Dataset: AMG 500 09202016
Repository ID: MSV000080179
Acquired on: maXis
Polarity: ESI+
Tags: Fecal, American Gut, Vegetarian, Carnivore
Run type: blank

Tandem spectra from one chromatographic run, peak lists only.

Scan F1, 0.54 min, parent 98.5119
strong (>30%): 96.010
medium (5-30%): 86.008 87.004 88.025 95.011

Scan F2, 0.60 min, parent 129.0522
strong (>30%): 129.052
medium (5-30%): 87.957 108.957 110.055 114.052 114.972 116.972 118.940 127.040

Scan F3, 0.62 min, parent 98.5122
strong (>30%): 87.004 96.009
medium (5-30%): 86.003 95.011 97.012

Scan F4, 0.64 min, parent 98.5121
strong (>30%): 87.004 96.010
medium (5-30%): 87.102 88.024 90.947 95.012 97.011

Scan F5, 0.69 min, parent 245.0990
strong (>30%): 245.100
medium (5-30%): 129.979 190.039 202.868 207.053 212.924 219.199 220.884 241.023
weak (<5%): 216.801

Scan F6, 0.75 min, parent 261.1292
strong (>30%): 261.132
medium (5-30%): 142.985 148.975 163.024 234.947 236.892 239.882 259.061 259.115
weak (<5%): 74.977 144.956 196.231 199.181 214.938 219.053 238.913 254.951 256.950

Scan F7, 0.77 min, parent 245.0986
strong (>30%): 245.099
medium (5-30%): 152.953 153.017 172.962 179.966 188.974 195.011 200.950 202.010 203.876 207.914 212.157 213.178
weak (<5%): 169.095 185.924

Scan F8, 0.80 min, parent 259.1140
strong (>30%): 259.111
medium (5-30%): 84.960 118.999 127.092 147.035 163.903 179.024 190.953 199.925 223.094 230.082 234.954
weak (<5%): 136.954 252.956

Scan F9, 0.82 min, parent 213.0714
strong (>30%): 213.071
medium (5-30%): 84.960 85.098 89.058 107.069 113.963 125.985 133.090 141.000 143.995 149.944 162.002 168.919 184.929 184.965 188.997 195.066 195.121 196.123 201.921 203.943 208.995

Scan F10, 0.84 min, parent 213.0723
strong (>30%): 162.008 195.127 213.074
medium (5-30%): 84.958 89.060 90.948 115.012 125.987 133.089 133.981 142.988 143.985 145.063 147.988 156.964 157.978 167.917 172.963 188.926 190.962 199.018 203.937

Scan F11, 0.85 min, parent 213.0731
strong (>30%): 213.075
medium (5-30%): 81.028 84.959 89.059 102.968 120.976 125.984 143.989 162.009 167.952 169.931 173.116 177.112 188.971 195.122 196.124 197.996
weak (<5%): 128.974

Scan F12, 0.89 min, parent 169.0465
strong (>30%): 89.063 151.097 169.046
medium (5-30%): 81.070 84.959 85.961 86.967 126.105 127.971 138.994 141.125 146.000 152.100 163.001

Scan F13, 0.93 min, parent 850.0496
strong (>30%): 807.998
medium (5-30%): 234.961 243.938 245.933 248.917 563.973 675.987 676.994 695.985 809.004 850.043
weak (<5%): 173.989 175.989 227.923 246.912 299.926 337.939 451.953 655.988

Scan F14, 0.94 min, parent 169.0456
strong (>30%): 144.981 151.095 169.047
medium (5-30%): 95.086 116.966 123.082 126.958 133.054 146.961 148.013

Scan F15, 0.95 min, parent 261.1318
strong (>30%): 261.128
medium (5-30%): 85.101 219.014 219.973 229.950 234.969 235.949 254.957
weak (<5%): 191.019 199.171 200.172 202.992 259.121

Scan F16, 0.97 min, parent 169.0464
strong (>30%): 151.098 169.046
medium (5-30%): 103.951 107.070 130.010 140.955 141.948 164.007 165.034

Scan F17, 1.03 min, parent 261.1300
strong (>30%): 261.128
medium (5-30%): 84.960 105.067 125.987 158.997 202.970 215.088 237.025 237.933 238.940 254.956 255.914 259.122
weak (<5%): 208.886 236.878 244.943 250.198

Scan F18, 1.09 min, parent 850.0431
strong (>30%): 807.999
medium (5-30%): 185.950 212.912 243.945 245.938 247.931 299.923 317.929 319.934 563.965 675.979 809.010 850.043
weak (<5%): 175.990 246.926 403.962 451.940 693.998 695.987

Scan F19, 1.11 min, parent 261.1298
strong (>30%): 261.127
medium (5-30%): 108.850 175.082 198.932 236.857 236.952 238.982 242.943 254.955 259.114
weak (<5%): 107.086 107.949 161.046 186.938 234.948

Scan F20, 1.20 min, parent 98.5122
strong (>30%): 87.004 96.009
medium (5-30%): 88.022

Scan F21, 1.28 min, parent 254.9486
strong (>30%): 213.923 231.933
medium (5-30%): 85.026 93.070 101.057 131.069 151.924 167.139 169.936 174.985 179.021 185.931 195.836 203.931 204.949 229.033 233.932 235.954 237.956 241.112 248.818 250.885

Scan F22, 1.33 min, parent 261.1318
strong (>30%): 261.128
medium (5-30%): 155.142 187.940 199.161 205.934 232.951 248.906 259.112
weak (<5%): 105.061 155.977 161.128 181.963 236.947 238.915 238.948 239.085 252.960 255.916

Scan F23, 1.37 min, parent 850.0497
strong (>30%): 807.997
medium (5-30%): 675.988 693.990 809.006 850.051
weak (<5%): 245.942 247.934 277.929 317.940 320.918 342.933 451.948 677.995

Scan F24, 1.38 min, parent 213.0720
strong (>30%): 84.961 143.996 162.009 195.120 213.069
medium (5-30%): 95.085 104.980 125.985 127.109 133.088 142.983 148.974 164.134 165.895 169.934 198.916 201.926 204.019

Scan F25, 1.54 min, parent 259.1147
strong (>30%): 259.115
medium (5-30%): 81.070 234.950 236.950 237.032 248.945 252.955
weak (<5%): 96.961 155.972 188.976 189.995 202.964 213.010 217.268 218.933 235.894 235.935 239.727 249.904 253.942 257.111

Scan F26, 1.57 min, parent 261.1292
strong (>30%): 261.131
medium (5-30%): 132.959 187.929 235.054 238.889 252.946 254.965
weak (<5%): 152.956 168.927 237.940 247.084 254.944 255.880 257.907 259.111

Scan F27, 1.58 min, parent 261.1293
strong (>30%): 259.113 261.129
medium (5-30%): 149.130 171.935 179.969 200.952 201.129 214.048 236.920 252.959

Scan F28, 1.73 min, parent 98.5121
strong (>30%): 87.005 96.010
medium (5-30%): 88.026

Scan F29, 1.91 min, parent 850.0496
strong (>30%): 808.000
medium (5-30%): 212.915 245.938 246.919 675.979 809.010
weak (<5%): 271.939 431.939 563.958 693.985 810.008 850.047

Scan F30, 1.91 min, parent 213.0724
strong (>30%): 213.074
medium (5-30%): 84.961 89.062 113.965 116.965 121.064 125.984 126.091 133.089 137.935 139.109 143.995 165.022 169.930 174.983 186.978 195.131 201.926

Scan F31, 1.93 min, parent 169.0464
strong (>30%): 169.047
medium (5-30%): 89.071 97.004 106.963 118.000 126.978 128.020 129.980 144.997 148.013 151.094

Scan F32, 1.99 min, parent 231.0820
strong (>30%): 231.082
medium (5-30%): 115.964 201.924 212.918

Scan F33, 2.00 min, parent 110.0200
strong (>30%): 87.005 94.930 95.012 96.009

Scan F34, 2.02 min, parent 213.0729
strong (>30%): 84.958 142.951 142.985 144.000 162.009 185.067 195.142 202.983 210.938 213.073
medium (5-30%): 89.059 149.011 190.001 190.968 195.124

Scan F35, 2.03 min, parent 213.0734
strong (>30%): 84.959 213.072
medium (5-30%): 81.072 89.059 97.990 125.987 126.044 133.978 140.994 142.982 143.996 151.092 162.007 163.011 169.153 173.069 177.951 182.000 189.958 195.123 203.936 204.941

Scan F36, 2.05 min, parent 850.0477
strong (>30%): 808.001
medium (5-30%): 245.935 299.928 543.961 563.980 655.975 675.981 693.997 808.998 850.048
weak (<5%): 149.949 243.938 247.932 523.954 646.754 807.928 810.021

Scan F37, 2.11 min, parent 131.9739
strong (>30%): 87.046 131.974
medium (5-30%): 80.994 84.961 90.948

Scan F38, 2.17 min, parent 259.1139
strong (>30%): 259.115
medium (5-30%): 234.954 252.953 253.949 254.947
weak (<5%): 97.069 162.040 174.978 189.035 198.091 199.045 199.776 199.945 213.004 213.920 217.082 219.943 235.088 242.916 248.092 248.939 257.250

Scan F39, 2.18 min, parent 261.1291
strong (>30%): 261.130
medium (5-30%): 199.176 259.114
weak (<5%): 95.084 175.981 176.967 196.039 200.042 236.940

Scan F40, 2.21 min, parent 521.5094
strong (>30%): 329.781 451.493 507.506
medium (5-30%): 95.008 150.965 206.928 243.934 244.921 244.981 245.938 267.854 273.949 313.844 369.905 404.469 421.011 431.945 453.951 468.986 498.485 510.508 518.997

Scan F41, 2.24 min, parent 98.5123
strong (>30%): 96.010
medium (5-30%): 87.003 87.965 95.071

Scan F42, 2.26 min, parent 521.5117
strong (>30%): 442.491 451.493 462.998 498.490 507.494
medium (5-30%): 175.988 206.997 237.944 247.931 287.950 321.925 338.898 368.889 395.484 404.485 431.939 442.716 453.951 498.666 508.014 510.253 516.498

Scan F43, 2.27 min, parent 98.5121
strong (>30%): 87.005 96.010
medium (5-30%): 88.026 95.011

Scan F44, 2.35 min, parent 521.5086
strong (>30%): 250.911 451.489 498.492 507.501 507.997 519.023
medium (5-30%): 76.970 95.008 188.971 229.918 245.934 247.933 266.930 370.886 395.775 397.847 414.830 441.474 442.491 451.992 459.003 508.491

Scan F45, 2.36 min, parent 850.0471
strong (>30%): 808.001
medium (5-30%): 245.938 431.949 523.946 543.960 655.969 675.991 809.007 850.054
weak (<5%): 320.921 452.956 563.950 695.968

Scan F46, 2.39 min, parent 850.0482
strong (>30%): 807.998
medium (5-30%): 245.936 246.917 299.920 563.965 635.966 675.976 809.008 850.040
weak (<5%): 134.017 288.005 359.947 451.946 543.949 587.463 655.960 809.999

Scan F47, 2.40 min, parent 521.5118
strong (>30%): 498.494 499.000 507.499 507.992
medium (5-30%): 84.047 183.950 229.918 250.911 276.986 277.093 332.945 389.439 395.476 404.472 443.000 444.483 451.491 454.691 455.906 482.957 498.524 519.001

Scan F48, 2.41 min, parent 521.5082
strong (>30%): 247.937 451.493 498.498 507.496
medium (5-30%): 87.043 140.999 232.961 256.980 270.962 287.997 350.950 407.094 442.711 445.835 451.990 454.939 488.495 494.199 498.736 499.953 507.994 511.446

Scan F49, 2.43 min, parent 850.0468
strong (>30%): 808.002
medium (5-30%): 243.940 244.923 245.935 299.927 563.964 635.945 655.969 675.983 809.006
weak (<5%): 247.928 267.013 269.937

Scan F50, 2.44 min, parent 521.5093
strong (>30%): 442.483 451.495 498.492 507.499
medium (5-30%): 245.940 319.927 331.219 331.980 342.886 370.985 402.886 404.491 435.192 450.760 454.939 462.249 498.377 498.999 499.159 499.738 507.996 516.502

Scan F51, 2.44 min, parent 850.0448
strong (>30%): 808.000
medium (5-30%): 175.990 227.922 245.939 246.922 319.931 563.969 809.008 850.045
weak (<5%): 212.913 675.977 693.994

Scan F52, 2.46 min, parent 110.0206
strong (>30%): 87.006 96.008 106.013
medium (5-30%): 97.028

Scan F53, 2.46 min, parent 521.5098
strong (>30%): 247.929 451.496 498.488 507.501
medium (5-30%): 148.966 250.840 256.964 299.930 304.875 321.940 395.480 433.943 451.984 452.931 460.497 463.006 473.955 507.993 508.508 509.998 510.459 516.501

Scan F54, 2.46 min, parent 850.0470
strong (>30%): 807.999
medium (5-30%): 183.954 245.931 246.919 315.943 675.975 808.996 850.045
weak (<5%): 243.943 663.865 693.992

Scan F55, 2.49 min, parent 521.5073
strong (>30%): 451.492 498.492 507.499
medium (5-30%): 191.008 248.910 330.963 342.921 357.868 386.899 395.482 433.935 442.994 451.988 454.922 458.314 467.971 482.513 499.002 501.226 508.003 508.506 516.509

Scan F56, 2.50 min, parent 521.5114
strong (>30%): 442.483 451.495 498.492 507.505
medium (5-30%): 95.011 175.988 182.970 216.938 221.990 245.950 247.934 250.909 283.006 327.098 337.935 379.340 395.480 447.121 452.652 454.931 474.510 508.003

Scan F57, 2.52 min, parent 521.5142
strong (>30%): 175.986 442.485 451.489 498.495 507.498
medium (5-30%): 268.941 321.924 342.936 352.879 362.064 401.014 406.994 420.866 433.939 435.236 451.540 451.992 454.923 498.995 503.691 509.505 516.505

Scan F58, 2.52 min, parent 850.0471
strong (>30%): 808.002
medium (5-30%): 182.968 227.922 245.936 254.966 258.964 451.953 563.971 675.986 809.015 850.045
weak (<5%): 247.930 328.970 810.019 810.238

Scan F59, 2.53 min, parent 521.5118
strong (>30%): 451.493 498.495 507.498
medium (5-30%): 227.952 246.924 249.922 297.869 363.208 379.961 395.991 397.006 411.940 431.923 442.489 451.994 454.920 489.713 498.278 502.498 508.002 508.502 508.995

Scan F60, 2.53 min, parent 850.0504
strong (>30%): 808.004
medium (5-30%): 125.991 173.994 230.932 245.938 246.916 469.984 563.967 583.979 655.984 675.976 676.966 809.003 810.013
weak (<5%): 182.964 208.931 236.961 263.951 391.944 429.951 543.960 592.038

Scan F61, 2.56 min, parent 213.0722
strong (>30%): 213.072
medium (5-30%): 133.982 138.996 162.007 164.003 165.969 172.059 195.129 196.121
weak (<5%): 181.233

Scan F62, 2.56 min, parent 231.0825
strong (>30%): 231.082
medium (5-30%): 84.959 91.026 174.980 188.931 192.933 196.120 227.957 229.065

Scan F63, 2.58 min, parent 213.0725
strong (>30%): 84.962 195.120 213.074
medium (5-30%): 89.059 99.078 102.970 107.069 116.986 124.973 125.980 126.988 142.983 149.938 151.094 169.937 177.126
